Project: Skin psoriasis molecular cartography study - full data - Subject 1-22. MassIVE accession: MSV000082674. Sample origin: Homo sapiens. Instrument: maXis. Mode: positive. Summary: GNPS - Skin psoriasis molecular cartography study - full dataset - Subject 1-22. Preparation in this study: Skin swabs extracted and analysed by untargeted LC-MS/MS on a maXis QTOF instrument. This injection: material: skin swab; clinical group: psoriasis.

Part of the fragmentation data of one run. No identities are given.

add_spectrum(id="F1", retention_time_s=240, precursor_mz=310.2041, data=[(113.100, 0.17), (144.102, 0.10), (151.074, 0.10), (165.096, 0.16), (193.081, 0.11), (213.124, 0.18), (239.058, 0.12), (264.081, 0.11), (294.218, 0.10), (310.202, 1.00)])

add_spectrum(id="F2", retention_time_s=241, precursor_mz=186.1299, data=[(79.021, 0.04), (97.047, 0.08), (127.092, 0.10), (145.106, 0.12), (156.933, 0.06), (163.116, 0.84), (164.114, 0.09), (181.125, 0.37), (182.127, 0.04), (186.131, 1.00)])

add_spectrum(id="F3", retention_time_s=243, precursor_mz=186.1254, data=[(95.013, 0.04), (145.106, 0.15), (163.115, 1.00), (164.121, 0.06), (169.120, 0.05), (181.127, 0.41)])

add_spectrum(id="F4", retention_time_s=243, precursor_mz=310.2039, data=[(97.030, 0.12), (123.047, 0.11), (133.097, 0.10), (139.076, 0.12), (147.084, 0.10), (151.073, 0.14), (155.013, 0.15), (215.072, 0.11), (239.181, 0.11), (310.200, 1.00)])

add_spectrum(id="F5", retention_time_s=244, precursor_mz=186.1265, data=[(99.062, 0.05), (127.094, 0.05), (145.105, 0.07), (163.114, 1.00), (164.118, 0.06), (181.124, 0.33), (181.949, 0.05), (182.131, 0.05), (186.129, 0.88)])

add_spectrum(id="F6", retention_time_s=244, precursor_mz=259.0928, data=[(214.947, 0.20), (225.150, 0.17), (240.238, 0.16), (241.004, 0.11), (244.159, 0.15), (259.093, 1.00)])

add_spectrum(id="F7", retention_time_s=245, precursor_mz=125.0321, data=[(84.961, 0.72), (86.027, 0.14), (95.895, 0.19), (125.033, 1.00)])

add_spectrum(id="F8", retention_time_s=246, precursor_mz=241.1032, data=[(109.060, 0.12), (167.118, 0.08), (195.139, 0.09), (218.952, 0.09), (241.104, 1.00)])

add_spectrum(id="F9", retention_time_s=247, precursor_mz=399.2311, data=[(91.058, 0.16), (99.039, 0.16), (159.065, 0.21), (181.045, 0.17), (216.079, 0.16), (219.021, 0.11), (345.199, 0.19), (380.271, 0.12), (384.220, 0.15), (399.234, 1.00)])

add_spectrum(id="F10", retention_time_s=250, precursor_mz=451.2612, data=[(143.104, 0.14), (317.062, 0.15), (335.179, 0.31), (337.172, 0.14), (359.238, 0.14), (393.229, 0.17), (449.232, 0.14), (449.249, 0.19), (449.307, 0.16), (451.267, 1.00)])

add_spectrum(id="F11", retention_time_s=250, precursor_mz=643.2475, data=[(165.054, 0.32), (181.048, 1.00), (191.072, 0.68), (207.071, 0.27), (225.071, 0.37), (236.101, 0.36), (299.125, 0.29), (371.146, 0.27), (396.128, 0.30), (417.149, 0.55)])

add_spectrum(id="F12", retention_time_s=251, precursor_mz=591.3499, data=[(139.077, 0.12), (165.070, 0.09), (205.098, 0.10), (233.140, 0.09), (267.006, 0.10), (278.191, 1.00), (279.197, 0.11), (398.094, 0.09), (464.231, 0.08), (468.893, 0.09)])

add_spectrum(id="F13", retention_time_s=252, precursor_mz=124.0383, data=[(113.963, 0.17), (124.037, 1.00)])

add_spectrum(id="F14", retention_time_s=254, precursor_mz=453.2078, data=[(109.100, 0.14), (226.111, 0.15), (251.129, 0.19), (259.058, 0.15), (291.162, 0.14), (310.172, 0.16), (323.069, 0.15), (324.172, 0.20), (451.268, 0.51), (453.214, 1.00)])

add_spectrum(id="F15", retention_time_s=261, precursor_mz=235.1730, data=[(86.096, 1.00), (119.052, 0.37), (138.095, 0.31), (159.157, 0.11), (179.021, 0.29), (195.916, 0.21), (212.992, 0.38)])

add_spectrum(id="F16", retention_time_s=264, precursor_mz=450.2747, data=[(197.112, 0.21), (227.129, 0.58), (229.148, 0.28), (245.140, 0.70), (333.214, 0.24), (359.244, 0.20), (397.209, 0.28), (399.230, 0.21), (415.235, 1.00), (416.233, 0.29)])

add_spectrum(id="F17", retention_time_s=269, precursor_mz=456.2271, data=[(107.082, 0.38), (125.094, 0.40), (189.106, 0.50), (219.054, 0.48), (267.126, 0.65), (280.108, 0.39), (339.174, 0.43), (381.186, 0.38), (454.258, 0.72), (456.229, 1.00)])

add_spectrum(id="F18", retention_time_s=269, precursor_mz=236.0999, data=[(153.062, 1.00), (212.913, 0.30), (217.114, 0.79), (229.987, 0.70)])

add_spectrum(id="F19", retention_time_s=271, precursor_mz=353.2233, data=[(192.995, 0.19), (193.124, 0.17), (252.846, 0.22), (253.104, 0.21), (258.091, 0.30), (266.106, 0.19), (285.178, 0.19), (333.207, 0.21), (351.208, 0.48), (353.227, 1.00)])

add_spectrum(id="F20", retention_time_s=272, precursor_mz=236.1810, data=[(86.095, 1.00), (125.034, 0.54), (145.100, 0.65), (157.066, 0.54), (161.046, 0.65), (169.106, 0.45)])

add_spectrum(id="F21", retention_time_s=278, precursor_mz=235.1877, data=[(85.030, 0.19), (86.097, 1.00), (105.069, 0.35), (188.972, 0.24), (191.066, 0.26), (194.946, 0.25)])

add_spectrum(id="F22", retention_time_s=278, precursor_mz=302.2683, data=[(109.068, 0.25), (120.081, 0.26), (242.092, 0.23), (243.098, 0.23), (264.223, 0.23), (266.254, 1.00), (267.254, 0.61), (271.123, 0.26), (285.128, 0.30), (302.264, 0.52)])

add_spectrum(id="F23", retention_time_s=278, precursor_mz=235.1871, data=[(86.096, 1.00), (175.070, 0.54), (218.050, 0.69), (225.082, 0.30)])

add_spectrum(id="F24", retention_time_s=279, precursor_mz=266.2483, data=[(107.087, 0.84), (139.110, 0.75), (180.999, 0.49), (223.123, 1.00), (261.974, 0.63)])

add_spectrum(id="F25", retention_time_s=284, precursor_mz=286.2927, data=[(86.099, 0.07), (103.074, 0.08), (103.122, 0.05), (111.080, 0.09), (111.114, 0.06), (156.094, 0.06), (240.231, 1.00), (241.233, 0.26), (245.081, 0.05), (286.294, 0.22)])

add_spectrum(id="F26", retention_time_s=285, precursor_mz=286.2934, data=[(111.045, 0.05), (113.097, 0.05), (183.171, 0.08), (212.205, 0.06), (222.081, 0.05), (240.231, 1.00), (241.237, 0.06), (242.242, 0.05), (247.101, 0.05), (286.290, 0.37)])

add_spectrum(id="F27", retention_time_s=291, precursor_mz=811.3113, data=[(133.081, 0.10), (163.077, 0.10), (267.068, 0.08), (308.106, 0.08), (409.161, 0.16), (425.134, 1.00), (425.215, 0.09), (426.138, 0.39), (427.129, 0.14), (539.239, 0.08)])

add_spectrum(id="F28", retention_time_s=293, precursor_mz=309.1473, data=[(133.064, 0.13), (137.060, 0.11), (143.086, 0.12), (147.082, 0.11), (162.063, 0.12), (176.074, 0.11), (221.096, 0.11), (251.060, 0.11), (255.104, 0.16), (309.151, 1.00)])

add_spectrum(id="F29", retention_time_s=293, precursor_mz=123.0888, data=[(123.096, 1.00)])

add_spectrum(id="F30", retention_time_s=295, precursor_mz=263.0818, data=[(158.040, 0.06), (177.032, 0.06), (188.049, 0.10), (221.074, 0.09), (224.104, 0.11), (236.869, 0.04), (263.084, 1.00)])

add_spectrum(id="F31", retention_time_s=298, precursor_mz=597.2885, data=[(95.047, 0.17), (137.055, 0.18), (275.163, 0.21), (343.185, 0.19), (353.238, 0.18), (411.178, 0.20), (423.204, 0.30), (424.199, 0.21), (579.377, 0.23), (597.294, 1.00)])

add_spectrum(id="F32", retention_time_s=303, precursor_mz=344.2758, data=[(85.030, 0.26), (95.088, 0.08), (103.079, 0.11), (212.994, 0.11), (213.163, 0.12), (226.089, 0.08), (285.208, 0.15), (293.213, 0.09), (327.255, 0.10), (344.280, 1.00)])

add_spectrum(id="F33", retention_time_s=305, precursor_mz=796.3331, data=[(409.160, 1.00), (410.162, 0.26), (411.163, 0.10)])

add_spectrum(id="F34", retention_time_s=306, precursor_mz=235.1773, data=[(87.099, 0.22), (98.974, 0.09), (193.110, 0.11), (229.035, 0.16), (235.178, 1.00)])

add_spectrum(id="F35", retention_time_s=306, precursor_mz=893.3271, data=[(137.059, 0.13), (177.053, 1.00), (178.051, 0.15), (189.093, 0.10), (201.060, 0.10), (204.108, 0.08), (247.052, 0.11), (315.123, 0.10), (381.164, 0.13), (681.250, 0.09)])

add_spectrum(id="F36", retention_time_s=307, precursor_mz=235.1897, data=[(86.099, 1.00), (87.097, 0.81), (191.030, 0.77), (219.135, 0.51)])

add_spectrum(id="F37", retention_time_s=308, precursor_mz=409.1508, data=[(139.150, 0.56), (173.128, 1.00), (197.119, 0.73), (201.039, 0.50), (220.029, 0.50), (231.100, 0.57), (322.109, 0.76), (355.271, 0.69), (367.220, 0.44), (407.007, 0.56)])

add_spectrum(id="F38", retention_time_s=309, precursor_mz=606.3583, data=[(172.100, 0.35), (223.142, 0.38), (227.128, 0.62), (233.060, 0.32), (274.181, 0.30), (317.076, 0.39), (323.187, 0.30), (401.217, 1.00), (441.264, 0.37), (571.312, 0.71)])

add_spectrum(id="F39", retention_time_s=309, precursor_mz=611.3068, data=[(108.086, 0.09), (217.150, 0.11), (232.135, 0.09), (353.249, 0.08), (390.224, 0.08), (423.213, 0.15), (424.197, 0.10), (528.170, 0.08), (571.123, 0.08), (611.310, 1.00)])

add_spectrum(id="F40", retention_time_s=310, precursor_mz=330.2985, data=[(95.018, 0.15), (111.113, 0.15), (157.093, 0.14), (207.123, 0.13), (236.061, 0.13), (249.263, 0.13), (294.280, 1.00), (295.280, 0.36), (312.293, 0.18), (314.239, 0.16)])

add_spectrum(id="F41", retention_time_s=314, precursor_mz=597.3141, data=[(171.104, 0.11), (267.123, 0.11), (308.262, 0.11), (379.208, 0.12), (409.214, 0.14), (410.210, 0.12), (437.206, 0.13), (595.310, 0.12), (595.350, 0.25), (597.315, 1.00)])

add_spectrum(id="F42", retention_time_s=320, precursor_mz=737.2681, data=[(177.058, 0.24), (179.060, 0.11), (327.164, 0.12), (349.257, 0.11), (354.111, 0.13), (409.154, 0.16), (437.176, 0.14), (554.927, 0.11), (734.415, 0.13), (737.257, 1.00)])

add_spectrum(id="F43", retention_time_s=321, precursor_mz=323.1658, data=[(91.055, 0.78), (153.051, 0.77), (166.097, 0.94), (171.077, 0.81), (175.070, 0.70), (176.083, 0.70), (218.131, 0.70), (243.102, 1.00), (304.228, 0.81), (321.205, 0.86)])

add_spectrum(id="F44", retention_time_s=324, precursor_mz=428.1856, data=[(208.963, 0.14), (235.138, 0.15), (261.159, 0.20), (272.203, 0.17), (341.133, 1.00), (345.273, 0.14), (359.141, 0.66), (364.145, 0.36), (377.155, 0.17), (382.153, 0.55)])

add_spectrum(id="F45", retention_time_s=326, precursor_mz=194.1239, data=[(89.972, 0.46), (139.120, 1.00), (167.070, 0.95)])

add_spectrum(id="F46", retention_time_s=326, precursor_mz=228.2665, data=[(97.988, 0.07), (109.100, 0.09), (213.149, 0.07), (228.266, 1.00)])

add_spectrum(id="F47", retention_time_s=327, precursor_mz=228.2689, data=[(151.113, 0.07), (169.044, 0.05), (187.012, 0.10), (204.964, 0.06), (209.161, 0.06), (210.083, 0.05), (211.111, 0.06), (228.266, 1.00)])

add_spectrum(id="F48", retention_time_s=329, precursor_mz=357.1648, data=[(101.060, 0.12), (119.049, 1.00), (120.049, 0.09), (173.031, 0.08), (215.025, 0.12), (215.172, 0.07), (219.103, 0.13), (237.111, 0.86), (293.205, 0.06), (355.164, 0.06)])

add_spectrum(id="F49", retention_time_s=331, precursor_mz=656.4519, data=[(98.106, 0.31), (206.963, 0.26), (264.270, 0.28), (282.276, 1.00), (283.285, 0.67), (300.289, 0.94), (301.293, 0.61), (302.295, 0.22), (379.145, 0.63), (441.256, 0.24)])

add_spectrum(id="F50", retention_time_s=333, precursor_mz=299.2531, data=[(95.087, 0.15), (127.115, 0.11), (141.135, 0.09), (238.214, 0.10), (252.264, 0.30), (253.281, 0.09), (264.268, 0.13), (265.248, 0.13), (281.154, 0.13), (282.280, 1.00)])

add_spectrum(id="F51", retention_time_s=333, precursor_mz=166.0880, data=[(84.957, 1.00), (124.078, 0.40), (143.990, 0.17), (162.006, 0.50)])

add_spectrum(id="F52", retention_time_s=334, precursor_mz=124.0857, data=[(107.057, 0.06), (124.085, 1.00)])

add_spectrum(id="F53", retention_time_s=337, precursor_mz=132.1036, data=[(132.101, 1.00)])

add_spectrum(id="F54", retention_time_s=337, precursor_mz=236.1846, data=[(86.095, 0.53), (174.085, 0.30), (187.861, 0.07), (194.044, 0.30), (195.944, 0.27), (217.081, 0.37), (236.185, 1.00)])

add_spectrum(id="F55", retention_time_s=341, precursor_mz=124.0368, data=[(123.964, 0.10), (124.038, 0.14), (124.088, 1.00)])

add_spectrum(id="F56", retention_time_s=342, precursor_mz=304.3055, data=[(91.055, 0.84), (107.071, 0.06), (197.136, 0.09), (212.237, 1.00), (213.241, 0.19), (257.152, 0.04), (267.235, 0.06)])

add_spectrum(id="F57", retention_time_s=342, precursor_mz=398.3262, data=[(86.030, 0.16), (167.104, 0.13), (181.102, 0.15), (243.109, 0.15), (274.907, 0.13), (296.293, 0.38), (339.245, 0.18), (357.144, 0.22), (379.302, 0.13), (398.320, 1.00)])

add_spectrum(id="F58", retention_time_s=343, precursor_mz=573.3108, data=[(104.109, 0.12), (184.073, 0.29), (189.020, 0.14), (262.046, 0.13), (308.152, 0.15), (313.274, 1.00), (314.277, 0.36), (315.289, 0.18), (393.231, 0.15), (539.351, 0.16)])

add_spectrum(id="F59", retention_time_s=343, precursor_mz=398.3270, data=[(86.098, 0.08), (111.076, 0.07), (135.113, 0.10), (296.296, 0.17), (297.292, 0.07), (355.233, 0.08), (357.149, 0.12), (369.959, 0.05), (373.956, 0.08), (398.326, 1.00)])

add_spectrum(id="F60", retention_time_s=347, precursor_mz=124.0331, data=[(123.091, 0.13), (124.039, 0.35), (124.088, 1.00)])

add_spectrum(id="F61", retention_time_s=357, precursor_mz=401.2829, data=[(99.078, 0.06), (213.052, 0.05), (250.173, 0.07), (281.104, 0.05), (296.294, 0.15), (309.156, 0.06), (384.308, 0.04), (399.259, 0.06), (399.330, 0.08), (401.287, 1.00)])

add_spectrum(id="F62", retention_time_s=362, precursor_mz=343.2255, data=[(137.099, 0.63), (183.061, 0.77), (206.066, 0.47), (249.265, 0.64), (252.905, 0.71), (261.152, 1.00), (283.261, 0.70), (285.136, 0.66), (296.290, 0.66), (341.362, 0.89)])

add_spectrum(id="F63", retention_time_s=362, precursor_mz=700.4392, data=[(89.062, 0.23), (219.122, 0.25), (229.141, 0.21), (300.912, 0.26), (371.164, 0.40), (406.230, 0.22), (499.292, 0.24), (511.343, 0.29), (512.351, 0.25), (700.445, 1.00)])

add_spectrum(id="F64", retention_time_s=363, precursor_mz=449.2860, data=[(119.085, 0.11), (201.086, 0.06), (293.210, 0.06), (370.182, 0.07), (388.332, 0.07), (401.180, 0.09), (429.285, 0.07), (442.186, 0.08), (446.190, 0.08), (449.286, 1.00)])

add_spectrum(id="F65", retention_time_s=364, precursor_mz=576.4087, data=[(135.078, 0.18), (165.090, 0.21), (168.985, 0.22), (177.108, 0.18), (185.086, 0.18), (233.119, 0.21), (277.221, 0.16), (559.362, 0.18), (561.400, 0.20), (576.412, 1.00)])

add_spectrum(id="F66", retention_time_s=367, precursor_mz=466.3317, data=[(116.077, 0.20), (125.136, 0.17), (173.021, 0.33), (173.058, 0.16), (292.300, 0.51), (293.300, 0.22), (321.009, 0.13), (339.163, 0.17), (423.281, 0.37), (464.315, 1.00)])

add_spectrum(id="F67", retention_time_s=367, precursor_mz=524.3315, data=[(129.058, 0.07), (184.073, 1.00), (185.073, 0.09), (199.000, 0.06), (282.891, 0.05), (285.103, 0.05), (311.173, 0.05), (483.217, 0.06), (522.366, 0.08), (524.330, 0.18)])

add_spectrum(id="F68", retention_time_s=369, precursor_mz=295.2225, data=[(95.052, 0.10), (133.103, 0.13), (172.118, 0.08), (179.143, 0.08), (207.129, 0.08), (213.144, 0.10), (235.076, 0.08), (277.215, 1.00), (278.218, 0.15), (279.186, 0.11)])

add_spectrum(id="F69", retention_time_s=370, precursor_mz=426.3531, data=[(193.055, 0.16), (198.211, 0.12), (207.049, 0.28), (266.248, 0.13), (283.162, 0.12), (369.133, 0.19), (371.191, 0.16), (393.282, 0.18), (407.272, 0.16), (426.356, 1.00)])

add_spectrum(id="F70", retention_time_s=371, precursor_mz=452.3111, data=[(116.001, 0.19), (142.024, 0.15), (157.097, 0.14), (198.048, 0.16), (266.965, 0.14), (280.295, 0.72), (298.303, 0.14), (336.094, 0.13), (371.161, 0.19), (452.311, 1.00)])

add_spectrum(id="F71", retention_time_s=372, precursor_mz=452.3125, data=[(121.106, 0.11), (155.012, 0.11), (184.071, 0.13), (199.063, 0.13), (250.937, 0.11), (280.301, 0.36), (281.304, 0.17), (298.306, 0.24), (418.332, 0.12), (452.315, 1.00)])

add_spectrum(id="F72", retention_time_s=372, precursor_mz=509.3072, data=[(104.106, 0.34), (124.998, 0.05), (125.094, 0.04), (167.145, 0.04), (184.073, 0.26), (281.116, 0.04), (339.284, 0.07), (367.283, 1.00), (368.285, 0.35), (509.304, 0.08)])

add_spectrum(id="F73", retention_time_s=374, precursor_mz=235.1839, data=[(86.097, 1.00), (87.100, 0.26), (130.055, 0.20), (161.052, 0.14), (176.061, 0.20)])

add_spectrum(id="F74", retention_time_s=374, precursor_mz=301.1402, data=[(298.036, 0.09), (301.138, 1.00)])

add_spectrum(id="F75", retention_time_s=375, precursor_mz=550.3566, data=[(107.084, 0.07), (131.003, 0.09), (155.101, 0.09), (184.072, 1.00), (507.241, 0.07), (524.156, 0.07), (547.376, 0.10), (548.361, 0.12), (548.392, 0.16), (550.349, 0.69)])

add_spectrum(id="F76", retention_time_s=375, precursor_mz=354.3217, data=[(133.106, 0.25), (147.067, 0.19), (197.226, 0.26), (247.938, 0.31), (330.900, 0.19), (331.302, 0.90), (332.286, 0.19), (332.313, 0.41), (335.318, 0.30), (354.318, 1.00)])

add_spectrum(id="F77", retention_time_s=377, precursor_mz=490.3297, data=[(184.073, 0.09), (209.952, 0.09), (320.315, 0.09), (336.327, 0.19), (337.341, 0.10), (417.292, 0.09), (465.031, 0.09), (472.303, 0.11), (473.333, 0.10), (490.333, 1.00)])

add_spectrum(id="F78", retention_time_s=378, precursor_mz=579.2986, data=[(117.070, 0.09), (133.080, 0.07), (181.059, 0.10), (191.120, 0.10), (275.222, 0.08), (285.183, 0.08), (301.143, 1.00), (313.204, 0.10), (446.172, 0.08), (577.351, 0.16)])

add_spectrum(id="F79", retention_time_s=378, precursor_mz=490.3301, data=[(93.075, 0.08), (97.069, 0.09), (127.071, 0.08), (142.030, 0.08), (165.057, 0.09), (174.021, 0.08), (318.320, 0.12), (336.329, 0.14), (472.340, 0.10), (490.326, 1.00)])

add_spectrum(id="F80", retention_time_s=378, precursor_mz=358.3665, data=[(159.078, 0.12), (185.092, 0.13), (221.197, 0.13), (267.264, 0.14), (281.723, 0.14), (295.877, 0.15), (333.291, 0.13), (333.316, 0.12), (356.371, 0.19), (358.369, 1.00)])

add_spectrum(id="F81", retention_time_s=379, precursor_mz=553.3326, data=[(109.103, 0.20), (184.073, 0.24), (227.131, 0.32), (291.197, 0.23), (326.268, 0.19), (343.244, 0.20), (366.248, 0.21), (397.222, 0.18), (511.225, 0.18), (553.334, 1.00)])

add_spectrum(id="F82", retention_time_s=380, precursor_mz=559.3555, data=[(171.094, 0.28), (175.073, 0.29), (189.111, 0.30), (245.137, 0.35), (361.238, 0.37), (371.245, 0.68), (387.221, 0.39), (397.220, 0.63), (415.236, 0.84), (541.331, 1.00)])

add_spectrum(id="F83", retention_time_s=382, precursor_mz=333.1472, data=[(89.062, 0.15), (119.046, 0.27), (175.113, 0.39), (209.107, 0.19), (244.128, 0.14), (288.146, 0.14), (315.137, 0.13), (331.206, 0.39), (331.304, 0.15), (333.148, 1.00)])

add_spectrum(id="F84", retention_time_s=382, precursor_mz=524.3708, data=[(105.071, 0.14), (165.085, 0.17), (171.102, 0.15), (173.128, 0.22), (184.073, 1.00), (189.130, 0.23), (341.300, 0.29), (421.281, 0.20), (509.293, 0.15), (524.377, 0.58)])

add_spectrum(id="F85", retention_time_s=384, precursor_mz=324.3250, data=[(137.133, 0.14), (181.158, 0.18), (250.076, 0.12), (277.063, 0.21), (283.255, 0.25), (287.287, 0.21), (303.263, 0.29), (307.208, 0.18), (309.207, 0.22), (324.321, 1.00)])

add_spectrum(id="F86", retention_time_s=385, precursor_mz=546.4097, data=[(149.129, 0.68), (159.116, 0.57), (207.995, 0.78), (235.119, 0.56), (239.134, 0.59), (247.198, 0.68), (267.171, 0.54), (307.184, 0.51), (315.192, 0.60), (529.376, 1.00)])

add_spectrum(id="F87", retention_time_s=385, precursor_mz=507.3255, data=[(108.093, 0.07), (133.099, 0.06), (279.215, 0.06), (287.135, 0.06), (339.214, 0.06), (421.222, 0.07), (421.245, 0.08), (451.206, 0.07), (505.107, 0.06), (507.328, 1.00)])

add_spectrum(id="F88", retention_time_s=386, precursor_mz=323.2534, data=[(265.137, 1.00), (287.169, 0.41), (299.028, 0.49), (303.221, 0.35), (307.259, 0.65)])

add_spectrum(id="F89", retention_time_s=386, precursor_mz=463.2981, data=[(99.078, 0.23), (125.092, 0.17), (133.089, 0.14), (148.011, 0.21), (229.010, 0.21), (360.304, 0.16), (423.003, 0.13), (428.283, 0.21), (461.324, 0.17), (463.303, 1.00)])

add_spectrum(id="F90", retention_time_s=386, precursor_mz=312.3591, data=[(107.084, 0.14), (176.115, 0.23), (255.735, 0.05), (288.076, 0.11), (293.852, 0.06), (297.326, 0.15), (310.247, 0.19), (312.359, 1.00)])

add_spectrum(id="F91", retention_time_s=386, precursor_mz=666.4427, data=[(124.999, 0.04), (184.073, 1.00), (185.075, 0.20), (216.091, 0.04), (663.401, 0.05)])

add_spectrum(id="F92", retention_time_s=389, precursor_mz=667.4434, data=[(117.087, 0.07), (184.073, 1.00), (185.077, 0.09), (245.132, 0.06), (297.184, 0.09), (301.174, 0.06), (322.238, 0.06), (651.423, 0.07), (664.481, 0.06), (665.422, 0.08)])

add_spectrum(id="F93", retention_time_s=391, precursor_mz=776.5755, data=[(89.057, 0.10), (133.084, 0.07), (149.058, 0.06), (158.082, 0.07), (169.200, 0.10), (254.143, 0.06), (303.217, 0.06), (693.990, 0.06), (759.555, 0.07), (776.573, 1.00)])

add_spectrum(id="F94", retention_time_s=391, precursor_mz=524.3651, data=[(104.107, 0.25), (184.073, 0.79), (185.074, 0.06), (197.074, 0.07), (285.225, 0.05), (341.306, 0.08), (451.482, 0.06), (506.364, 0.09), (507.372, 0.06), (524.371, 1.00)])

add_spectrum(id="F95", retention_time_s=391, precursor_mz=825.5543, data=[(164.034, 0.17), (169.194, 0.16), (184.074, 0.17), (269.213, 0.13), (294.060, 0.13), (415.247, 0.16), (427.247, 0.13), (822.609, 0.14), (823.490, 0.16), (825.564, 1.00)])

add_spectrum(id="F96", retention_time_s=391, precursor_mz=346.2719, data=[(95.014, 0.25), (169.087, 0.22), (175.077, 0.31), (186.150, 0.23), (197.077, 0.24), (222.930, 0.20), (245.223, 0.14), (278.890, 0.22), (311.028, 0.12), (346.276, 1.00)])

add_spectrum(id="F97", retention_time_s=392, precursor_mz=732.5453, data=[(151.147, 0.07), (171.122, 0.07), (177.113, 0.06), (249.157, 0.06), (250.154, 0.08), (269.247, 0.07), (397.246, 0.06), (433.263, 0.06), (715.531, 0.07), (732.543, 1.00)])

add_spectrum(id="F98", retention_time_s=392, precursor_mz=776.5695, data=[(97.064, 0.17), (175.090, 0.12), (221.143, 0.12), (345.129, 0.11), (394.230, 0.11), (421.760, 0.13), (447.307, 0.12), (453.303, 0.12), (519.342, 0.12), (776.573, 1.00)])

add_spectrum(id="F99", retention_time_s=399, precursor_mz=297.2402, data=[(127.151, 0.13), (160.993, 0.10), (165.166, 0.11), (166.991, 0.04), (245.227, 0.10), (250.938, 0.06), (263.231, 0.11), (279.233, 0.07), (297.237, 1.00)])

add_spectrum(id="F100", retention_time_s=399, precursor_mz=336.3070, data=[(151.098, 0.24), (214.103, 0.09), (248.024, 0.14), (274.169, 0.14), (319.280, 1.00)])

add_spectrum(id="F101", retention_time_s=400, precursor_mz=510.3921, data=[(85.105, 0.09), (104.107, 1.00), (125.005, 0.13), (166.064, 0.12), (184.072, 0.57), (240.098, 0.10), (325.278, 0.11), (327.201, 0.10), (508.378, 0.22), (510.396, 0.87)])

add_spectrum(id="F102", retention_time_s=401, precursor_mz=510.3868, data=[(104.106, 0.33), (184.069, 0.28), (247.196, 0.06), (253.069, 0.10), (295.211, 0.09), (345.008, 0.07), (470.979, 0.08), (475.320, 0.09), (508.363, 0.17), (510.393, 1.00)])

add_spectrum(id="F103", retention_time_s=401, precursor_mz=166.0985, data=[(84.962, 0.50), (120.077, 0.41), (124.087, 1.00)])

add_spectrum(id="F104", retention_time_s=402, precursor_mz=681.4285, data=[(133.084, 0.11), (157.100, 0.06), (251.201, 0.07), (295.133, 0.09), (381.284, 0.06), (417.315, 0.06), (494.341, 0.07), (643.400, 0.07), (664.413, 0.06), (681.430, 1.00)])

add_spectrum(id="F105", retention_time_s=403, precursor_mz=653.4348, data=[(153.130, 0.17), (178.130, 0.20), (270.170, 0.22), (339.253, 0.19), (354.214, 0.19), (367.227, 0.17), (427.245, 0.18), (650.389, 0.20), (651.419, 0.20), (653.440, 1.00)])

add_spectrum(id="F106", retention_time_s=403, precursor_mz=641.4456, data=[(137.134, 0.55), (155.143, 0.23), (189.129, 0.21), (229.156, 0.22), (408.344, 0.29), (435.330, 0.73), (453.339, 0.56), (623.439, 0.95), (624.443, 0.22), (641.447, 1.00)])

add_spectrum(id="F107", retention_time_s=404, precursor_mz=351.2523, data=[(101.059, 0.25), (119.087, 0.18), (152.098, 0.13), (155.069, 0.17), (199.144, 0.18), (331.306, 0.09), (333.227, 0.16), (334.304, 0.24), (351.254, 1.00)])

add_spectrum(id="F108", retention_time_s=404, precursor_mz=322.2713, data=[(82.025, 0.13), (137.102, 0.13), (211.107, 0.12), (221.018, 0.09), (249.150, 0.12), (263.121, 0.08), (322.269, 1.00)])

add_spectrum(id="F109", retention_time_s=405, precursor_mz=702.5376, data=[(89.059, 0.18), (110.104, 0.19), (133.087, 0.46), (177.103, 0.20), (184.076, 0.33), (215.144, 0.18), (261.139, 0.17), (265.149, 0.19), (681.497, 0.19), (702.538, 1.00)])

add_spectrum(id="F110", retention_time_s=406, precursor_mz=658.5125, data=[(97.101, 0.12), (177.113, 0.19), (221.130, 0.15), (225.132, 0.16), (239.153, 0.11), (284.173, 0.12), (437.317, 0.12), (468.330, 0.12), (639.438, 0.14), (658.509, 1.00)])

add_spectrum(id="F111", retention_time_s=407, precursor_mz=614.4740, data=[(89.061, 0.83), (97.065, 0.39), (105.067, 0.45), (133.090, 1.00), (177.116, 0.83), (313.161, 0.44), (415.256, 0.95), (423.327, 0.38), (595.425, 0.53), (598.823, 0.38)])

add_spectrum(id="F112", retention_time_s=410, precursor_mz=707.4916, data=[(107.092, 0.05), (117.091, 0.06), (225.111, 0.05), (231.174, 0.05), (283.263, 0.06), (427.292, 0.05), (505.324, 0.05), (704.552, 0.06), (705.454, 0.10), (707.487, 1.00)])

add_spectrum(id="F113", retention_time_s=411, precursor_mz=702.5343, data=[(134.091, 0.28), (184.074, 0.41), (212.131, 0.31), (284.277, 0.31), (365.241, 0.36), (373.182, 0.29), (473.263, 0.28), (685.511, 0.31), (686.506, 0.29), (702.538, 1.00)])

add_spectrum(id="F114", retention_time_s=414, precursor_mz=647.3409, data=[(133.090, 0.05), (173.091, 0.06), (177.113, 0.05), (309.185, 0.05), (409.270, 0.05), (436.329, 0.06), (527.393, 0.10), (543.373, 0.05), (588.387, 0.06), (647.341, 1.00)])

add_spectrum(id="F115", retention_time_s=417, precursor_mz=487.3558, data=[(147.052, 0.03), (195.009, 0.02), (263.048, 0.02), (269.103, 0.04), (319.107, 0.07), (375.175, 0.11), (431.234, 0.03), (485.107, 0.07), (485.252, 0.05), (487.361, 1.00)])

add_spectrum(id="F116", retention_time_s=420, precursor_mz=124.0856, data=[(107.058, 0.04), (124.086, 1.00)])

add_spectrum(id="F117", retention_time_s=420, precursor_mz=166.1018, data=[(134.012, 1.00)])

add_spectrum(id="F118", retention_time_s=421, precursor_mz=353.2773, data=[(95.011, 0.16), (167.173, 0.11), (239.141, 0.19), (263.236, 0.25), (267.156, 0.15), (331.302, 1.00), (332.302, 0.21), (333.292, 0.12), (350.312, 0.13), (353.277, 0.55)])
